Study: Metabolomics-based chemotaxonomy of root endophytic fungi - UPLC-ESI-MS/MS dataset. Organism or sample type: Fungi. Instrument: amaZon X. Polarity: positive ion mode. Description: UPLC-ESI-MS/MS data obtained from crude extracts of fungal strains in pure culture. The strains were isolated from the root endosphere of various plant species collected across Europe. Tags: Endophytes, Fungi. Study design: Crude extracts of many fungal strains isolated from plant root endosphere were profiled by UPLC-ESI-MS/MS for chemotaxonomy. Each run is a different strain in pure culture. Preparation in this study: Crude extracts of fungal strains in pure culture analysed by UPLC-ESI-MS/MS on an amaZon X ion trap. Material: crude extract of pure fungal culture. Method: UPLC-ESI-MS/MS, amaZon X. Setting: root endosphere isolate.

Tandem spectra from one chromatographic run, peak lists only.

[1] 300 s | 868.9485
381.137 6
398.143 59
398.307 5
399.101 28
400.108 6
495.147 6
550.695 5
614.109 6
616.247 11
624.303 6
638.022 6
644.375 5
657.929 6
705.553 6
706.385 100
707.422 46
707.561 8
708.357 17
722.399 77
723.372 49
723.582 11
724.425 17
725.523 7
810.023 8
834.117 7
848.399 8
849.401 7
854.366 5

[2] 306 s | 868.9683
332.053 18
398.109 20
398.320 19
398.980 23
415.928 14
416.226 23
493.865 16
558.054 16
586.178 24
613.803 15
614.053 18
625.011 29
652.053 21
686.835 18
706.402 89
707.453 76
708.335 18
722.409 100
722.657 86
723.358 79
724.899 19
742.116 17
824.991 18
833.241 18
841.117 24
849.836 52
850.991 41
851.969 17

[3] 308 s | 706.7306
237.896 9
290.053 19
379.995 39
381.147 20
398.122 84
399.367 7
399.991 38
424.740 17
440.897 34
453.178 11
453.928 21
504.958 6
550.021 9
560.219 100
560.389 22
561.261 76
562.178 18
562.493 13
563.240 11
567.901 16
632.958 9
644.022 26
661.208 8
664.183 5
689.275 17
690.114 5

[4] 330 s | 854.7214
381.803 25
389.866 10
486.178 15
497.022 11
501.960 12
534.952 11
536.178 9
582.055 12
591.328 10
600.130 21
601.148 15
602.133 22
603.834 13
618.073 100
619.076 75
619.265 21
620.087 44
648.241 13
667.334 13
723.083 16
801.272 11
818.364 38
819.522 11
836.382 61
837.365 14
838.076 15
838.327 28
838.581 18

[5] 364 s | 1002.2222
656.061 24
656.247 5
657.043 10
684.102 6
685.164 6
686.025 100
686.250 15
686.992 48

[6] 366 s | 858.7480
321.272 21
398.185 41
457.021 22
497.178 24
503.865 35
504.834 18
510.026 24
514.053 15
515.174 30
541.015 45
542.021 12
542.871 34
543.083 23
546.897 12
603.396 15
635.021 13
645.616 23
651.991 31
655.021 21
685.898 20
686.461 21
687.054 13
796.838 13
812.053 35
812.866 18
824.440 32
839.928 13
841.236 100

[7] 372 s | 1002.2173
429.303 52
514.022 50
563.709 76
613.148 82
656.009 61
657.116 58
683.994 40
685.305 43
687.303 57
690.960 48
733.084 37
754.181 38
791.928 69
809.179 33
871.209 35
905.272 60
917.024 53
918.356 86
926.179 69
937.085 44
953.335 47
957.524 34
966.180 37
967.182 100
968.084 32
982.434 51
983.248 32
984.091 33

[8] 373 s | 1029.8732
465.084 32
497.772 51
644.085 51
665.991 31
699.179 33
709.240 28
737.959 47
763.991 30
792.022 67
802.335 30
810.209 35
829.054 30
914.272 73
924.365 36
928.430 33
952.158 41
962.178 46
966.105 100
983.187 39
985.178 30
993.366 71
994.022 48
997.023 57
1000.178 41
1010.147 66
1010.959 45
1011.261 30
1012.072 60

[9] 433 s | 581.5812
170.945 32
174.928 14
184.928 33
189.178 17
192.033 39
204.933 57
216.913 28
219.803 51
244.880 68
253.907 50
270.085 23
297.986 20
325.994 19
336.959 17
365.928 17
379.866 39
396.950 27
398.007 62
413.934 19
424.925 47
477.037 45
479.115 15
519.178 21
535.196 46
545.880 49
552.897 22
563.175 100
564.154 25

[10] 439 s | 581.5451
170.989 11
175.147 23
222.927 9
228.927 10
246.864 12
287.958 10
288.991 27
322.985 21
332.991 21
339.833 10
365.119 13
380.959 37
396.938 34
402.927 25
422.023 12
425.802 9
467.209 16
474.992 15
477.146 17
519.959 29
520.959 19
536.086 36
546.023 36
551.303 7
563.041 100
563.989 15
564.246 25
565.133 68

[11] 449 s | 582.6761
213.040 7
229.210 8
301.055 9
313.015 11
315.049 9
327.024 10
354.957 8
364.990 17
365.951 12
385.303 9
407.040 10
425.007 20
477.090 12
495.083 22
503.129 21
503.996 12
519.064 8
521.101 100
522.132 36
531.093 24
539.098 22
545.076 26
549.054 13
563.108 67
563.334 11
564.139 34
565.112 69
566.088 16

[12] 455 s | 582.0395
174.944 9
178.115 8
203.213 9
240.897 9
355.022 7
365.866 7
378.860 9
396.980 12
409.086 11
425.008 20
471.102 26
471.928 8
477.051 15
495.119 36
503.088 37
519.129 16
520.113 10
521.132 66
522.095 9
537.167 10
537.959 10
545.119 72
545.910 8
546.105 9
563.166 100
564.091 20
564.964 15
565.227 16
